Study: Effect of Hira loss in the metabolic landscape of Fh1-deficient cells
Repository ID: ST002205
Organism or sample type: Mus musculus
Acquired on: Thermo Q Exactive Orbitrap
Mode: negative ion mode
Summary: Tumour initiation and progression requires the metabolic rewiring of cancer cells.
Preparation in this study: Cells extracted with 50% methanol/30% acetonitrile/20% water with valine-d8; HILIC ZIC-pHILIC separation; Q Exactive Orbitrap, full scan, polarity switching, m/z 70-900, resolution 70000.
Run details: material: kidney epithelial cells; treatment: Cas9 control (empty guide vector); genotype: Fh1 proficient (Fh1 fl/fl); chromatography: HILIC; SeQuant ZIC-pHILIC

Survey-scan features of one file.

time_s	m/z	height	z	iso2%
668	224.024	1.0e5	-	-
669	216.088	1.8e5	-	-
669	545.190	1.3e5	-	-
669	179.047	1.1e5	-	-
669	137.025	9.6e4	-	-
670	103.999	9.3e5	-	-
670	190.018	8.3e5	-	-
670	242.052	5.4e5	-	-
670	80.917	3.6e5	-	-
670	141.020	2.7e5	-	-
670	243.028	2.1e5	-	-
670	141.067	2.0e5	-	-
670	244.119	1.6e5	-	-
670	370.082	1.5e5	-	-
670	175.061	1.3e5	-	-
670	242.104	1.1e5	-	-
670	460.168	1.0e5	-	-
670	174.077	9.4e4	-	-
670	214.049	9.3e4	-	-
670	188.093	9.1e4	-	-
671	154.062	1.0e6	1	20
671	88.040	9.0e5	-	-
671	269.090	7.1e5	1	-
671	222.062	6.0e5	-	-
671	167.997	3.4e5	-	-
671	284.099	2.5e5	-	-
671	288.084	2.2e5	-	-
671	325.126	2.0e5	-	-
671	310.130	1.8e5	-	-
671	725.253	1.3e5	-	-
671	226.109	1.1e5	-	-
671	564.168	9.9e4	-	-
671	386.183	9.3e4	-	-
671	573.211	9.1e4	-	-
671	123.020	9.0e4	-	-
672	145.062	1.1e6	1	-
672	260.981	7.7e5	1	-
672	277.034	6.2e5	-	-
672	349.162	4.8e5	1	-
672	360.012	4.4e5	-	-
672	282.034	3.9e5	-	-
672	362.123	3.0e5	-	-
672	363.099	2.9e5	-	-
672	369.122	2.6e5	-	-
672	74.025	2.5e5	-	-
672	417.189	2.3e5	-	-
672	177.041	2.3e5	-	-
672	326.125	2.2e5	-	-
672	445.084	2.2e5	-	-
672	306.092	2.1e5	-	-
672	383.101	1.9e5	-	-
672	547.170	1.9e5	-	-
672	363.075	1.9e5	-	-
672	205.053	1.8e5	-	-
672	438.985	1.8e5	-	-
672	321.088	1.7e5	-	-
672	125.025	1.7e5	-	-
672	86.025	1.5e5	-	-
672	221.013	1.4e5	-	-
672	418.173	1.4e5	-	-
672	239.078	1.1e5	-	-
672	185.093	1.1e5	-	-
672	162.041	9.6e4	-	-
672	333.060	9.6e4	-	-
672	401.076	9.5e4	-	-
672	390.145	9.1e4	-	-
672	306.101	8.9e4	-	-
672	91.778	8.3e4	-	-
674	166.015	8.8e5	-	-
674	258.983	7.5e5	-	-
674	351.071	7.3e5	1	-
674	122.025	6.4e5	-	-
674	157.014	4.5e5	-	-
674	113.025	4.0e5	-	-
674	241.072	2.0e5	-	-
674	88.988	1.8e5	-	-
674	259.083	1.7e5	-	-
674	487.101	1.5e5	-	-
674	135.030	1.4e5	-	-
674	155.002	1.2e5	-	-
674	127.052	1.1e5	-	-
674	124.008	1.1e5	-	-
674	291.084	1.0e5	-	-
674	315.109	9.2e4	-	-
674	356.993	9.2e4	-	-
674	308.058	8.8e4	-	-
674	188.057	8.6e4	-	-
675	300.050	4.6e5	-	-
675	212.963	3.9e5	-	-
675	326.962	3.4e5	-	-
675	78.919	3.4e5	-	-
675	125.900	2.3e5	-	-
675	352.997	2.2e5	-	-
675	164.036	2.0e5	-	-
675	478.091	1.8e5	-	-
675	298.115	1.5e5	-	-
675	296.114	1.4e5	-	-
675	191.057	1.2e5	-	-
675	239.112	9.6e4	-	-
675	354.073	9.1e4	-	-
